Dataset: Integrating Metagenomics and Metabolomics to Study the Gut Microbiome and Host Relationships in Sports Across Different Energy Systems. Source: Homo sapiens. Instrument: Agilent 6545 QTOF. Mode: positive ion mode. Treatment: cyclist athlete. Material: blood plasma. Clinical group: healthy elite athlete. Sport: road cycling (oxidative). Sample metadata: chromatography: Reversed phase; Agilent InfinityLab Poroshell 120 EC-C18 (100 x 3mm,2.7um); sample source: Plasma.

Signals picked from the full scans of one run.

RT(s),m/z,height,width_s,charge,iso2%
953,81.070,1.8e3,6,-,-
953,741.598,1.8e3,7,-,-
953,831.627,1.6e3,9,-,-
953,503.379,1.6e3,6,-,-
953,410.348,1.2e3,11,-,-
954,240.232,4.0e3,10,-,-
954,757.676,2.0e3,9,-,-
954,766.695,1.6e3,4,-,-
954,829.665,1.6e3,13,-,-
954,876.685,1.3e3,6,-,-
955,824.555,6.3e3,118,-,-
955,395.221,5.1e3,4,-,-
955,354.194,5.1e3,4,-,-
955,313.167,5.1e3,4,-,-
955,333.335,4.4e3,129,-,-
955,799.539,4.4e3,56,-,-
955,823.639,3.8e3,176,-,-
955,822.485,3.4e3,12,-,-
955,523.428,2.8e3,9,-,-
955,823.603,2.8e3,75,-,-
955,97.101,2.8e3,20,-,-
955,848.649,2.7e3,70,-,-
955,860.615,2.6e3,98,-,-
955,779.602,2.5e3,14,-,-
955,315.164,2.4e3,4,-,-
955,203.143,2.1e3,6,-,-
955,859.600,2.1e3,9,-,-
955,762.508,2.0e3,6,-,-
955,846.634,1.9e3,42,-,-
955,772.697,1.8e3,10,-,-
956,820.619,8.4e3,37,1,-
956,565.405,7.6e3,9,1,-
956,100.076,3.0e3,8,-,-
956,826.560,2.8e3,7,-,-
956,824.616,2.6e3,42,-,-
956,340.392,1.9e3,16,-,-
956,768.696,1.8e3,11,-,-
956,697.528,1.7e3,10,-,-
956,117.091,1.7e3,7,-,-
956,727.613,1.6e3,8,-,-
956,293.175,1.6e3,8,-,-
957,360.325,5.7e3,9,-,-
957,303.306,4.4e3,8,-,-
957,184.169,3.4e3,8,-,-
957,268.264,3.4e3,10,-,-
957,226.217,3.3e3,9,-,-
957,254.249,3.2e3,12,-,-
957,801.678,3.2e3,21,-,-
957,198.185,2.9e3,10,-,-
957,128.107,2.8e3,13,-,-
957,170.154,2.7e3,7,-,-
957,815.577,2.3e3,31,-,-
958,519.405,5.2e3,7,-,-
958,720.555,3.3e3,39,1,-
958,212.201,3.3e3,9,-,-
959,735.573,5.1e3,132,-,-
959,640.615,4.5e3,4,-,-
959,403.359,2.5e3,14,-,-
959,588.584,2.4e3,6,-,-
960,557.457,4.8e3,6,-,-
960,253.253,4.5e3,4,-,-
960,576.471,1.8e3,4,-,-
961,860.502,4.9e3,86,1,-
961,177.112,2.1e3,84,-,-
961,857.719,1.7e3,10,-,-
961,517.389,1.7e3,5,-,-
961,837.676,1.5e3,13,-,-
962,612.558,5.6e3,4,-,-
962,745.670,1.9e3,11,-,-
962,831.629,1.8e3,18,-,-
962,863.501,1.6e3,6,-,-
962,230.248,1.4e3,11,-,-
962,270.333,1.4e3,22,-,-
963,285.335,1.4e3,7,-,-
964,579.497,5.1e3,10,1,-
964,700.525,5.0e3,10,-,-
964,747.574,4.1e3,94,-,-
964,597.510,2.2e3,9,-,-
964,478.330,2.1e3,19,-,-
964,149.058,1.7e3,34,-,-
964,823.672,1.6e3,6,-,-
964,823.474,1.4e3,9,-,-
965,433.368,4.6e3,5,-,-
965,899.497,1.9e3,25,-,-
965,589.446,1.7e3,9,-,-
965,697.655,6.2e3,22,1,-
965,751.549,4.7e3,31,-,-
965,491.372,3.1e3,10,-,-
965,755.578,2.0e3,19,-,-
965,825.521,1.9e3,8,-,-
965,283.263,1.7e3,14,-,-
966,742.537,4.5e3,8,-,-
966,858.597,4.2e3,63,-,-
966,740.553,4.2e3,16,-,-
966,447.347,3.4e3,23,-,-
966,805.616,3.1e3,23,-,-
966,826.555,2.4e3,18,-,-
966,844.622,2.4e3,51,-,-
966,533.458,2.2e3,9,-,-
966,765.555,2.0e3,11,-,-
966,749.559,1.9e3,6,-,-
966,848.595,1.9e3,11,-,-
966,149.036,1.9e3,5,-,-
966,796.737,1.9e3,10,-,-
966,129.018,1.7e3,8,-,-
966,520.436,1.6e3,14,-,-
966,631.483,1.5e3,28,-,-
966,628.505,1.5e3,6,-,-
967,848.552,7.1e3,50,1,-
967,575.468,6.7e3,5,-,-
967,835.663,5.0e3,9,-,-
967,656.496,5.0e3,4,1,-
967,814.568,4.5e3,13,-,-
967,833.647,4.4e3,38,-,-
967,677.559,4.1e3,29,-,-
967,829.611,3.9e3,31,-,-
967,816.628,3.2e3,16,1,-
967,753.585,3.0e3,37,-,-
967,391.344,2.6e3,10,-,-
967,800.540,2.5e3,59,-,-
967,802.601,2.2e3,10,-,-
967,736.575,2.1e3,22,-,-
967,756.673,1.8e3,8,-,-
967,818.656,1.7e3,9,-,-
967,923.069,1.6e3,11,-,-
967,874.555,1.6e3,16,-,-
967,543.430,1.6e3,17,-,-
967,304.334,1.6e3,28,-,-
968,615.461,4.7e3,5,1,-
968,839.635,4.1e3,147,-,-
968,667.480,2.6e3,5,-,-
968,748.579,2.6e3,8,-,-
968,774.653,2.5e3,56,-,-
968,758.329,2.2e3,8,-,-
968,771.659,2.2e3,6,-,-
968,721.559,2.0e3,10,-,-
968,856.633,2.0e3,11,-,-
969,718.597,2.4e3,9,-,-
969,859.604,2.1e3,54,-,-
969,826.590,1.5e3,7,-,-
970,405.374,3.3e3,6,-,-
970,799.602,3.1e3,31,-,-
970,678.563,2.4e3,27,-,-
970,803.535,2.1e3,4,-,-
970,898.459,1.7e3,29,-,-
971,612.470,4.6e3,5,-,-
971,738.546,2.7e3,28,-,-
971,740.522,2.1e3,37,-,-
971,898.609,1.4e3,10,-,-
972,645.466,6.9e3,5,-,-
972,77.941,2.9e3,38,-,-
972,535.400,2.9e3,8,-,-
972,825.612,1.7e3,12,-,-
973,116.972,2.1e3,30,-,-
973,741.645,1.6e3,8,-,-
974,568.443,6.7e3,5,-,-
974,767.538,4.2e3,11,-,-
974,85.101,2.2e3,7,-,-
974,612.512,1.7e3,9,-,-
975,616.615,4.0e3,4,-,-
975,800.613,3.2e3,76,-,-
975,777.580,2.2e3,23,-,-
975,57.935,2.1e3,26,-,-
975,756.682,1.9e3,9,-,-
975,850.605,1.8e3,16,-,-
975,865.524,1.8e3,46,-,-
976,159.065,7.5e3,4,-,-
976,441.322,3.8e3,4,-,-
976,773.652,3.6e3,38,-,-
976,590.452,3.4e3,29,-,-
976,794.714,1.8e3,13,-,-
976,81.070,1.7e3,7,-,-
976,114.091,1.4e3,8,-,-
976,885.512,1.3e3,12,-,-
977,495.405,4.8e3,5,-,-
977,520.424,4.0e3,4,-,-
977,601.479,2.6e3,17,-,-
977,757.680,1.8e3,7,-,-
977,69.070,1.7e3,12,-,-
977,762.697,1.6e3,8,-,-
977,635.489,1.4e3,6,-,-
978,524.416,7.6e3,5,-,-
978,523.436,4.9e3,5,-,-
978,309.279,4.2e3,9,-,-
978,524.439,3.6e3,6,-,-
978,742.611,2.6e3,9,1,-
978,119.086,1.8e3,9,-,-
978,82.938,1.8e3,14,-,-
978,675.510,1.7e3,27,-,-
978,848.615,1.4e3,10,-,-
978,805.498,1.4e3,8,-,-
979,284.296,7.8e3,5,-,-
979,821.616,3.9e3,20,-,-
979,575.500,2.9e3,8,-,-
979,756.637,2.2e3,8,-,-
979,768.669,2.0e3,8,-,-
979,862.495,1.7e3,16,-,-
979,127.149,1.7e3,12,-,-
979,256.301,1.4e3,10,-,-
979,942.674,1.4e3,10,-,-
979,503.380,1.3e3,6,-,-
980,666.641,4.4e3,18,1,-
980,281.051,2.6e3,5,-,-
980,816.618,2.6e3,14,-,-
980,922.470,2.3e3,32,-,-
980,570.915,2.3e3,4,2,-
980,819.570,2.2e3,20,-,-
980,658.521,1.7e3,15,-,-
980,910.519,1.6e3,13,-,-
980,856.636,1.5e3,11,-,-
980,934.522,1.3e3,10,-,-
981,754.584,2.5e3,7,-,-
981,64.927,2.3e3,12,-,-
981,628.507,1.8e3,6,-,-
981,792.700,1.6e3,12,-,-
981,816.702,1.6e3,6,-,-
981,825.649,1.3e3,11,-,-
982,480.390,7.4e3,5,-,-
982,577.518,1.8e3,8,-,-
982,866.499,1.7e3,19,-,-
982,349.295,1.5e3,5,-,-
983,727.572,8.3e3,60,1,-
983,557.456,5.0e3,22,1,-
983,1096.795,4.1e3,4,-,-
983,298.380,2.1e3,51,-,-
983,898.611,1.7e3,12,-,-
983,848.771,1.3e3,5,-,-
984,742.620,2.5e3,18,-,-
984,850.666,2.2e3,50,-,-
984,549.405,2.2e3,4,-,-
984,828.690,1.7e3,24,-,-
984,716.522,1.4e3,5,-,-
985,742.537,3.0e3,25,-,-
985,830.618,2.4e3,13,-,-
986,1052.770,4.9e3,5,-,-
986,372.293,3.0e3,8,-,-
986,526.889,3.0e3,5,-,-
986,840.640,2.2e3,113,-,-
986,813.747,1.9e3,6,-,-
986,391.343,1.7e3,9,-,-
986,195.122,1.6e3,9,-,-
986,543.431,1.6e3,7,-,-
987,436.364,6.9e3,5,-,-
987,815.695,3.7e3,123,-,-
987,727.629,1.6e3,10,-,-
987,857.719,1.5e3,8,-,-
987,888.486,1.3e3,8,-,-
988,822.632,7.0e3,90,-,-
988,299.351,6.1e3,112,-,-
988,850.252,4.5e3,10,1,68
988,610.505,3.2e3,6,-,-
988,834.718,1.8e3,10,-,-
989,1008.742,4.4e3,5,1,-
989,504.875,3.7e3,7,-,-
989,649.519,2.6e3,12,-,-
989,720.589,2.0e3,51,-,-
989,549.452,1.9e3,6,-,-
989,107.085,1.7e3,14,-,-
989,751.609,1.5e3,12,-,-
989,1073.309,1.4e3,7,-,-
989,540.446,1.4e3,6,-,-
990,523.436,6.9e3,7,1,-
990,319.299,6.5e3,4,-,-
990,816.632,2.8e3,19,-,-
990,992.742,1.9e3,14,1,-
990,119.086,1.8e3,8,-,-
990,818.654,1.8e3,12,-,-
990,801.582,1.6e3,10,-,-
990,831.631,1.5e3,11,-,-
990,956.679,1.5e3,12,-,-
991,752.521,7.6e3,31,1,-
991,267.269,6.8e3,4,-,-
991,452.396,4.7e3,10,-,-
991,441.299,4.3e3,8,-,-
991,517.386,3.5e3,6,-,-
991,824.614,2.6e3,22,-,-
991,97.102,2.6e3,5,-,-
991,435.368,2.4e3,13,-,-
991,815.576,1.9e3,22,-,-
991,457.351,1.7e3,7,-,-
991,522.426,1.7e3,7,-,-
991,589.446,1.6e3,12,-,-
991,745.670,1.6e3,10,-,-
991,743.537,1.6e3,14,-,-
991,749.548,1.5e3,12,-,-
991,830.695,1.5e3,7,-,-
991,794.724,1.5e3,9,-,-
992,617.475,5.8e3,5,-,-
992,491.374,5.1e3,6,2,-
992,964.715,4.9e3,5,1,-
992,482.862,3.7e3,4,-,-
992,298.366,3.3e3,13,-,-
992,123.117,3.1e3,11,-,-
992,599.465,3.0e3,11,-,-
992,95.086,2.9e3,16,-,-
992,554.394,2.6e3,10,-,-
992,601.479,2.6e3,32,-,-
992,719.537,2.0e3,61,-,-
992,230.248,1.6e3,12,-,-
992,340.395,1.6e3,10,-,-
992,85.101,1.6e3,5,-,-
992,802.581,1.5e3,6,-,-
992,750.602,1.4e3,5,-,-
992,419.351,1.4e3,9,-,-
992,846.637,1.4e3,9,-,-
993,547.520,4.9e3,10,1,-
993,682.511,2.8e3,7,-,-
993,870.651,2.3e3,24,-,-
993,669.496,2.3e3,7,-,-
993,765.558,1.9e3,24,-,-
993,816.700,1.6e3,16,-,-
993,393.321,1.6e3,6,-,-
994,469.361,3.8e3,4,-,-
994,460.846,2.7e3,4,-,-
994,855.580,2.4e3,71,-,-
994,740.560,1.9e3,37,-,-
994,825.654,1.8e3,20,-,-
994,726.616,1.5e3,18,-,-
995,920.689,6.4e3,5,1,-
995,553.391,4.4e3,12,-,-
995,263.237,2.1e3,11,-,-
995,927.666,1.7e3,9,-,-
995,133.101,1.6e3,17,-,-
995,628.509,1.4e3,6,-,-
996,774.598,7.8e3,157,-,-
996,773.625,4.9e3,19,-,-
996,505.426,4.4e3,5,-,-
996,821.587,2.7e3,12,-,-
996,850.607,1.7e3,20,-,-
997,876.665,8.3e3,5,1,-
997,223.064,4.9e3,8,-,-
997,304.228,3.6e3,6,-,-
997,210.185,3.5e3,7,-,-
997,360.290,3.1e3,5,-,-
997,856.717,2.8e3,152,-,-
997,824.607,2.5e3,32,-,-
997,532.441,1.6e3,7,-,-
998,150.027,3.6e3,53,-,-
998,692.621,3.4e3,9,-,-
998,121.028,3.3e3,32,-,-
998,800.581,2.8e3,9,-,-
998,429.089,2.6e3,27,-,-
998,446.121,2.5e3,6,-,-
998,746.664,1.8e3,6,-,-
998,828.683,1.6e3,7,-,-
999,796.741,1.5e3,5,-,-
1000,425.305,7.1e3,4,-,-
1000,826.623,4.3e3,14,1,-
1000,636.594,3.7e3,11,-,-
1000,929.481,2.7e3,40,-,-
1000,533.412,2.7e3,10,-,-
1000,281.212,1.8e3,13,-,-
1000,746.513,1.7e3,6,-,-
1001,425.364,5.6e3,19,1,-
1001,155.070,3.9e3,16,-,-
1001,565.568,3.2e3,47,-,-
1001,774.631,2.8e3,13,-,-
1001,127.075,2.6e3,7,-,-
1001,848.767,2.4e3,13,-,-
1001,339.366,2.0e3,7,-,-
1001,750.608,1.6e3,4,-,-
1002,764.589,3.7e3,14,-,-
1002,149.046,3.0e3,20,-,-
1002,503.410,2.9e3,15,-,-
1002,752.606,1.5e3,10,-,-
1003,496.422,4.7e3,11,1,-
1003,795.574,3.9e3,7,-,-
1003,674.505,3.2e3,85,-,-
1003,659.466,2.7e3,5,-,-
1003,393.321,1.8e3,8,-,-
1003,253.253,1.7e3,4,-,-
1004,85.101,3.2e3,4,-,-
1004,720.555,2.6e3,44,-,-
1004,129.019,2.3e3,18,-,-
1004,212.238,2.0e3,19,-,-
1004,127.148,1.9e3,14,-,-
1004,850.609,1.7e3,29,-,-
1004,384.347,1.7e3,8,-,-
1004,866.528,1.6e3,8,-,-
1004,942.676,1.4e3,6,-,-
1005,773.647,3.1e3,7,-,-
1005,637.452,2.6e3,5,-,-
1005,816.634,2.6e3,10,1,-
1005,753.574,2.5e3,19,-,-
1005,927.274,2.4e3,15,-,-
1005,751.621,2.0e3,5,-,-
1005,135.117,1.9e3,22,-,-
1005,854.629,1.8e3,7,-,-
1005,796.732,1.7e3,6,-,-
1005,767.699,1.5e3,9,-,-
1005,676.548,1.4e3,10,-,-
1006,723.510,3.5e3,107,-,-
1006,728.522,2.5e3,23,-,-
1006,866.500,2.2e3,28,-,-
1006,809.735,2.2e3,12,-,-
1006,524.444,1.7e3,7,-,-
1006,749.537,1.6e3,6,-,-
1007,654.605,6.8e3,7,1,-
1007,665.500,3.2e3,10,-,-
1007,814.575,3.0e3,8,-,-
